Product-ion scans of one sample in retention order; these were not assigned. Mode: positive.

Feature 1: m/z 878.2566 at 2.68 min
140.084 83
158.094 19
171.986 56
196.024 87
200.110 35
207.016 22
214.036 100
367.033 59
385.043 18
519.017 22
521.016 13
591.076 52
592.081 19
593.075 46
594.194 30
636.211 15
710.195 19
746.173 20
748.173 20
782.253 45
783.259 17
784.252 19
806.202 13
818.234 54
819.240 13
820.229 34
821.232 15
878.257 25

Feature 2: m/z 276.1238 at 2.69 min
91.022 6
99.959 6
195.076 10
196.080 9
201.073 14
202.082 17
203.090 9
204.096 5
208.082 23
209.088 32
210.098 21
215.083 9
216.099 11
222.080 7
222.102 6
223.088 22
223.105 21
224.114 25
229.092 6
230.098 14
231.100 6
232.109 6
233.112 6
236.117 6
237.105 100
244.112 8
246.111 27
274.262 17

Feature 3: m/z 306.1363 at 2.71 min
202.081 3
208.082 4
209.089 6
210.096 5
215.089 3
216.097 5
217.106 4
218.113 3
223.104 9
224.115 20
230.101 5
230.110 6
231.120 3
232.114 4
235.109 2
237.105 100
238.110 7
239.103 8
244.113 15
245.111 2
246.111 53
247.115 3
251.103 6
252.110 2
253.119 22
258.112 13
260.111 3
267.118 18

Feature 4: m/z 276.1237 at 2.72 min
137.072 6
201.076 10
202.081 34
203.089 6
208.083 10
209.092 11
210.098 9
215.089 16
216.098 11
217.093 6
222.083 10
223.104 21
224.116 27
230.101 6
232.112 9
233.116 6
237.105 100
244.109 6
246.111 25
253.113 7
258.115 5
274.263 10

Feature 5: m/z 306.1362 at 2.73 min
201.076 2
208.083 3
209.089 6
210.100 5
215.089 2
216.097 4
217.106 4
218.114 3
222.083 2
223.104 9
224.114 17
230.098 6
231.102 4
231.121 3
232.113 4
236.114 3
237.105 100
238.109 8
239.104 8
244.113 14
245.118 3
246.111 46
251.105 7
252.108 2
253.119 23
258.112 9
260.110 2
267.119 11

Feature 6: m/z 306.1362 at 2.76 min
201.073 2
202.081 3
209.089 7
210.100 4
215.071 4
215.090 3
216.098 7
217.105 5
218.114 2
222.082 3
223.105 12
224.114 21
230.097 9
231.121 4
232.110 4
235.107 4
237.105 100
238.109 8
239.102 8
244.114 20
246.111 52
249.104 2
251.103 7
252.113 3
253.120 31
258.112 10
260.109 2
267.117 13

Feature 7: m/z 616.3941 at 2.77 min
331.944 4
377.233 32
378.237 9
389.271 38
390.276 7
393.963 5
413.971 5
433.263 18
434.267 4
455.982 5
467.236 6
475.988 6
477.987 10
495.268 3
496.271 3
539.257 9
540.005 24
540.263 18
558.017 5
567.290 6
568.297 6
569.302 22
570.309 5
598.385 4
612.288 3
613.293 56
614.296 15
616.394 100

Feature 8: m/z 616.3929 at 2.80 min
331.945 3
351.956 2
377.234 37
378.237 11
389.270 46
390.274 12
393.963 4
413.970 4
433.261 19
434.268 4
455.982 5
468.238 2
475.990 8
477.984 7
539.255 2
540.003 17
540.261 7
541.267 2
558.017 7
567.283 2
569.301 9
570.303 2
598.389 2
606.210 2
612.289 2
613.292 19
614.303 6
616.392 100

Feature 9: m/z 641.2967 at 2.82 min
491.201 7
515.314 13
527.318 8
537.251 6
547.271 8
551.250 6
553.237 10
563.264 32
564.259 14
565.201 9
567.206 8
568.265 30
569.273 12
579.257 6
579.298 10
580.233 12
582.246 12
595.290 7
596.300 6
597.303 30
605.234 10
609.279 8
623.287 69
624.285 32
639.250 14
639.332 10
639.447 32
641.296 100

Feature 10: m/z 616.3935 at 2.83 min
125.966 3
289.931 3
291.927 3
331.945 5
349.958 2
351.950 5
377.235 36
378.236 10
389.271 34
390.273 12
393.964 8
413.976 6
415.969 5
433.260 18
434.265 5
455.983 7
457.980 2
475.992 9
477.988 14
540.004 29
540.255 3
558.018 13
569.303 5
598.381 4
606.212 3
613.287 13
614.295 6
616.393 100

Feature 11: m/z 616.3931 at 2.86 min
125.965 2
248.967 2
269.924 3
287.935 3
289.931 2
290.915 3
331.944 6
351.952 4
377.234 38
378.238 9
389.273 56
390.274 9
393.963 10
413.970 6
415.968 5
433.262 23
434.268 4
455.981 7
457.978 3
475.992 8
477.987 17
540.006 28
540.262 5
558.015 11
569.299 5
598.379 3
613.289 12
616.393 100

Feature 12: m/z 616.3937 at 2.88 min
167.981 8
204.955 6
245.921 6
289.932 7
291.926 7
329.949 8
331.944 20
335.112 8
351.952 8
373.956 7
377.234 42
378.232 7
389.271 51
390.271 9
393.965 23
411.974 6
413.973 15
415.967 14
433.263 17
434.265 7
455.983 19
475.994 31
477.985 36
540.004 84
558.014 26
569.296 8
613.292 22
616.393 100

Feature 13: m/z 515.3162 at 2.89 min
109.074 3
111.052 3
123.054 2
123.092 4
146.091 3
254.199 2
255.217 11
256.220 3
312.279 12
313.282 8
512.242 2
512.390 4
513.211 4
513.301 4
513.400 3
515.317 100

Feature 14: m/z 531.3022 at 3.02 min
150.029 1
223.114 4
224.118 1
259.091 11
260.095 2
275.088 1
277.104 1
304.177 1
331.153 9
332.158 2
376.239 7
377.240 1
531.301 100

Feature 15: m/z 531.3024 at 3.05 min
150.029 2
223.114 3
259.091 11
260.095 2
275.090 1
304.177 1
331.154 8
332.158 1
376.238 8
377.241 2
404.239 1
531.302 100

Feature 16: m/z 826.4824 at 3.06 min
100.082 9
116.044 15
123.090 7
128.081 10
156.080 53
157.082 6
182.099 12
213.143 19
243.155 11
256.177 40
257.180 6
331.137 6
355.155 6
359.133 27
360.136 7
383.284 100
384.284 25
444.191 69
445.194 16
468.339 12
499.261 20
571.294 40
572.295 18
584.315 22
585.315 8
711.419 28
712.419 11
826.478 17

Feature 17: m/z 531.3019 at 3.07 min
150.029 1
223.115 4
224.118 1
259.092 11
260.095 2
275.088 1
304.177 1
331.153 9
332.156 2
376.238 8
377.241 2
531.302 100

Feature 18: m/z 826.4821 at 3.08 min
100.083 10
116.044 20
128.081 15
156.080 55
157.083 5
182.044 7
182.098 12
213.143 26
243.156 13
256.177 37
257.180 6
331.138 9
359.135 29
360.140 6
383.283 100
384.286 24
444.191 64
445.193 19
468.339 9
499.260 10
500.263 5
571.295 38
572.296 15
584.313 12
585.317 5
711.417 9
808.473 5
826.481 22

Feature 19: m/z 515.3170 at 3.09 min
185.024 1
335.086 1
336.089 4
398.272 1
431.165 5
432.167 2
513.237 1
515.317 100

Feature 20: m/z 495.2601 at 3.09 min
86.065 5
97.035 38
127.006 21
128.015 4
129.023 15
155.006 19
169.057 5
195.078 7
200.146 9
210.053 4
211.115 23
212.068 100
213.070 9
214.063 6
268.098 97
269.100 12
270.096 5
280.137 18
286.108 5
308.168 5
336.164 12
354.177 6
382.173 18
383.174 5
467.265 69
468.269 22
469.265 6
495.260 19

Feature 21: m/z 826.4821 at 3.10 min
100.083 9
116.043 21
123.091 4
128.082 18
156.080 56
157.083 4
182.044 8
182.098 11
213.142 27
243.156 11
256.177 42
257.180 7
331.138 9
359.134 27
360.137 6
383.284 100
384.287 25
444.191 68
445.193 18
446.192 5
468.339 12
499.261 9
571.294 36
572.297 14
584.314 9
711.416 6
808.469 5
826.482 20

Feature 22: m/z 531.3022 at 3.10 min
150.030 1
223.113 3
259.092 11
260.092 1
275.090 1
304.179 1
331.154 7
332.156 2
376.239 7
377.241 2
531.302 100

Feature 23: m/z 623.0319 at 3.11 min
289.932 5
291.926 4
331.945 8
351.953 6
393.965 17
413.971 12
415.967 12
455.984 16
457.979 6
475.991 17
477.986 31
540.004 80
541.007 9
558.015 27
623.032 100

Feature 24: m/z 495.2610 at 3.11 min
86.065 5
97.035 32
123.065 3
127.006 20
128.014 5
129.023 11
155.005 20
169.059 5
195.075 5
200.146 14
211.116 22
212.068 100
213.071 16
214.063 4
241.083 3
268.098 72
269.101 13
280.136 15
286.110 7
308.164 3
336.164 9
354.175 7
382.172 18
383.176 3
467.265 60
468.268 20
469.264 5
495.260 20

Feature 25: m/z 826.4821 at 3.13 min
100.083 11
116.043 19
123.090 4
128.081 17
156.080 54
157.083 5
182.043 8
182.098 11
213.143 27
243.156 13
256.177 43
257.181 7
331.138 9
359.134 30
360.138 7
383.283 100
384.287 25
444.190 64
445.194 17
446.192 5
468.339 10
499.260 9
571.294 35
572.296 14
584.314 9
711.416 6
808.473 5
826.481 17

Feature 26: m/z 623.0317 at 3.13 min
269.924 3
287.936 4
289.932 5
329.948 4
331.945 8
351.951 6
353.948 4
393.963 18
413.971 10
415.965 10
455.984 16
457.978 4
475.989 16
477.985 31
478.985 4
540.004 86
541.005 8
558.015 28
623.031 100

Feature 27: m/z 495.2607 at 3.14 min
86.064 5
97.035 32
127.006 23
128.012 3
129.022 14
155.005 20
169.058 5
195.076 4
200.146 12
211.115 19
212.068 100
213.071 10
214.065 5
227.067 4
268.097 70
269.101 12
270.094 4
280.136 16
286.108 5
308.162 4
336.165 11
354.179 8
382.174 15
383.177 4
467.265 60
468.267 20
469.264 6
495.258 16

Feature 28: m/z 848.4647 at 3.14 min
412.160 2
444.188 1
466.182 1
484.185 1
485.193 1
537.247 1
593.276 8
594.280 3
595.276 1
611.284 1
708.344 7
709.344 3
710.342 1
848.465 100

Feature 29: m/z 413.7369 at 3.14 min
98.997 7
100.083 100
101.088 4
116.043 39
121.038 13
123.090 16
126.995 11
141.102 6
150.067 7
154.047 9
182.043 41
182.100 3
183.050 3
184.041 4
201.105 10
243.156 14
256.177 28
257.182 6
331.139 29
332.139 7
341.233 12
342.242 4
357.212 5
359.134 19
360.139 5
383.284 32
384.287 10
412.203 3

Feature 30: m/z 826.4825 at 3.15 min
100.083 10
116.043 18
123.090 5
128.081 17
156.080 55
157.083 5
182.044 7
182.098 11
213.142 26
243.156 13
256.177 41
257.180 7
331.139 10
359.134 28
360.138 6
383.284 100
384.287 24
444.190 63
445.194 18
468.339 11
499.259 9
571.293 35
572.295 14
573.297 4
584.314 8
711.417 5
808.470 5
826.482 19

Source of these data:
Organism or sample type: Moorena bouillonii
Mass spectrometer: impact HD
Setting: Solomon Islands
Extract: dichloromethane-methanol (2:1)
Shrimp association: shrimp
Material: cyanobacterial biomass
Dataset: Moorena bouillonii extracts
Tags: Cyanobacterium, Moorena bouillonii
MassIVE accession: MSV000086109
